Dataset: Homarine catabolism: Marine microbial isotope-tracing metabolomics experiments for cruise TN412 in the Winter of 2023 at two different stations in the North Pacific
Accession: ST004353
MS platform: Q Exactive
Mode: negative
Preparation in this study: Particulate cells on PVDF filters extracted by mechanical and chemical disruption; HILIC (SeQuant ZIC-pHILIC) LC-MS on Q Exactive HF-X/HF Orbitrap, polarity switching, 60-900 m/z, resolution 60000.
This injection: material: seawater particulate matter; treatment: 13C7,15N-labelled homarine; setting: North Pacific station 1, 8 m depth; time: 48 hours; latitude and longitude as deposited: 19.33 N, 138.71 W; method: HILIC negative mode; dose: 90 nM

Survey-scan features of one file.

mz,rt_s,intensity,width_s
226.985,265,3.3e4,9
61.004,267,5.6e4,5
172.957,268,4.2e4,6
194.906,269,4.7e4,5
186.113,270,8.3e4,34
99.019,270,2.2e4,7
122.967,272,2.1e5,78
61.027,272,9.0e4,4
151.039,272,4.6e4,51
82.029,272,2.4e4,6
72.008,274,3.4e4,13
114.935,276,1.4e5,6
172.957,276,3.3e4,6
110.975,277,2.3e5,13
135.944,277,1.9e5,80
146.024,277,5.6e4,23
124.061,279,2.8e4,6
101.023,281,3.7e4,17
61.027,282,7.1e4,12
167.931,282,5.2e4,9
84.950,285,1.9e5,11
214.081,285,1.4e5,11
114.935,285,1.3e5,23
115.003,286,3.8e4,30
214.080,287,1.8e5,108
103.039,287,8.9e4,8
417.976,287,5.2e4,19
61.017,287,7.3e4,38
122.024,287,5.0e4,26
80.916,287,3.3e4,6
200.002,288,4.7e4,13
222.970,289,3.1e4,17
250.037,290,5.5e4,9
283.629,290,4.4e4,27
103.039,291,1.1e5,30
212.132,291,4.6e4,43
172.957,292,4.1e4,33
79.956,292,4.0e4,6
560.875,292,3.9e4,12
221.154,293,4.2e4,34
61.115,294,1.4e5,4
194.906,294,5.1e4,36
112.985,294,3.0e4,6
71.013,295,3.9e4,11
107.035,296,9.6e4,10
132.056,296,7.5e4,6
155.001,297,1.0e5,17
235.121,298,1.0e5,175
206.163,299,4.2e4,6
122.024,299,3.2e4,4
91.029,299,5.6e4,7
506.833,299,4.0e4,12
92.024,299,2.5e4,7
61.027,300,7.8e4,21
82.040,301,4.4e4,6
61.002,303,1.5e5,6
87.008,303,1.2e5,27
124.060,304,2.9e4,8
95.975,305,3.9e4,11
79.956,305,3.4e4,7
101.023,305,3.0e4,18
211.278,307,3.6e4,5
61.115,308,2.0e5,18
88.039,310,3.2e4,8
238.128,310,5.6e4,99
88.987,312,5.2e4,86
112.985,312,4.0e4,17
213.074,313,1.7e5,6
80.916,313,4.0e4,13
114.935,314,1.1e5,25
139.006,314,4.3e4,11
212.876,316,3.8e4,9
89.023,318,6.4e4,39
109.040,318,5.0e4,7
256.236,319,1.3e5,64
80.916,319,3.2e4,6
417.976,319,3.2e4,6
135.043,320,6.8e4,32
170.996,320,6.8e4,12
221.155,320,4.0e4,44
135.050,320,4.0e4,13
283.630,321,4.5e4,17
250.037,321,2.9e4,8
95.975,321,4.4e4,13
115.039,322,1.2e5,50
115.003,323,3.3e4,9
74.990,324,7.7e4,18
151.039,324,4.5e4,47
239.113,324,4.1e4,61
239.107,324,3.1e4,17
101.980,325,4.8e4,15
226.974,325,3.7e4,15
61.027,326,8.3e4,27
61.036,326,7.9e4,37
213.012,326,4.0e4,12
124.058,326,2.9e4,19
122.035,329,4.3e4,8
79.956,329,4.1e4,6
137.035,329,3.3e4,15
92.024,330,1.4e5,7
